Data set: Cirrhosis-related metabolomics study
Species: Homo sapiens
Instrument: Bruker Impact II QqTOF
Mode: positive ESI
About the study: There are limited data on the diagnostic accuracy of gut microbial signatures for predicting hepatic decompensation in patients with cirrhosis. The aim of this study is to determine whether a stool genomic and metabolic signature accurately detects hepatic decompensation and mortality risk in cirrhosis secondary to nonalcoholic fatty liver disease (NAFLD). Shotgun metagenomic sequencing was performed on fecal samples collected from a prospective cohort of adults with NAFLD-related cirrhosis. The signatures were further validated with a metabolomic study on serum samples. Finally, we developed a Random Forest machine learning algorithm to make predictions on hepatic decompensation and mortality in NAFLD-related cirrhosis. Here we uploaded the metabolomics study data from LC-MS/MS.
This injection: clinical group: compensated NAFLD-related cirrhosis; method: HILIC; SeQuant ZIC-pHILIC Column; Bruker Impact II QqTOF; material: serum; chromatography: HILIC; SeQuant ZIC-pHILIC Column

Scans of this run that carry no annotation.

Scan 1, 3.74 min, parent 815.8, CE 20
87.1 306
89.1 999
101.1 239
101.1 200
103.1 627
115.1 170
117.1 203
129.1 190
133.1 807
147.1 551
159.1 177
161.1 173
177.1 233
189.2 165
191.1 233
205.1 186
249.2 157
333.2 965
334.2 174
583.3 347
584.3 158
814.1 188

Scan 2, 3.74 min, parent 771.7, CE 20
87.0 154
87.1 204
89.1 884
101.1 142
101.1 207
103.1 540
115.1 136
117.1 148
129.1 131
131.1 142
133.1 664
145.1 167
147.1 369
161.1 114
177.1 263
191.1 226
205.1 155
249.2 122
333.2 999
334.2 319
335.2 134
771.7 133

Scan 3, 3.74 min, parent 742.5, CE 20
73.0 61
85.1 55
87.0 74
87.1 69
89.1 617
101.1 71
101.1 107
103.1 260
115.1 69
131.1 64
133.1 383
145.1 87
147.1 221
159.1 73
161.1 69
177.1 143
191.1 123
205.2 84
235.2 63
333.2 999
334.2 143
742.5 81

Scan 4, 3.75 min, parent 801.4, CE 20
85.1 103
87.0 110
87.1 125
89.1 999
101.1 123
101.1 200
103.1 449
115.1 160
117.1 99
129.1 169
131.1 113
133.1 526
145.1 118
147.1 336
177.1 194
191.1 201
205.1 113
333.2 119
583.3 115
799.6 101
801.2 100

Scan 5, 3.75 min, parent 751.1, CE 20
73.0 111
87.0 148
87.1 158
89.1 999
99.1 112
101.1 161
103.1 421
117.1 203
129.1 111
133.1 621
145.1 180
147.1 390
159.1 111
177.1 205
191.1 280
205.2 138
249.2 109
315.1 177
333.2 123
748.5 106
750.9 115
751.3 137

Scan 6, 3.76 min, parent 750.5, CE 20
87.0 187
89.1 999
101.1 168
101.1 247
103.1 532
131.1 177
133.1 802
145.1 249
147.1 741
177.1 224
191.1 374
747.7 212
747.9 290
748.0 204
748.1 306
748.3 586
748.5 639
748.7 280
748.9 200
749.0 222
750.5 394
750.7 314

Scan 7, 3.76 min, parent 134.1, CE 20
79.1 807
86.1 809
134.1 999

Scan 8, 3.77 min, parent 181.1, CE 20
181.1 999

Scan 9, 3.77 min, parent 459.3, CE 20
257.2 846
287.2 537
427.3 999

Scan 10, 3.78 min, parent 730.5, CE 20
73.0 117
85.1 109
87.0 152
87.1 178
89.1 999
101.1 266
101.1 192
103.1 686
115.1 107
117.1 125
129.1 135
133.1 859
145.1 188
147.1 406
159.1 166
161.1 128
177.1 294
191.1 286
205.1 138
728.3 110
730.7 145
730.9 134

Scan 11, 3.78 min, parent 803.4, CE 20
87.1 333
89.1 999
99.1 133
101.1 165
101.1 197
103.1 592
115.1 143
117.1 187
129.1 159
131.1 189
133.1 692
145.1 217
147.1 381
159.1 160
177.1 235
191.1 297
205.1 201
235.2 134
333.1 221
800.6 151
803.6 135
803.8 148

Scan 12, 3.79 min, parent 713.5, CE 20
87.0 186
87.1 185
89.1 999
101.1 231
101.1 298
103.1 707
117.1 155
129.1 122
131.1 133
133.1 808
145.1 161
147.1 492
159.1 128
161.1 128
177.1 367
191.1 258
205.1 203
333.1 121
713.3 162
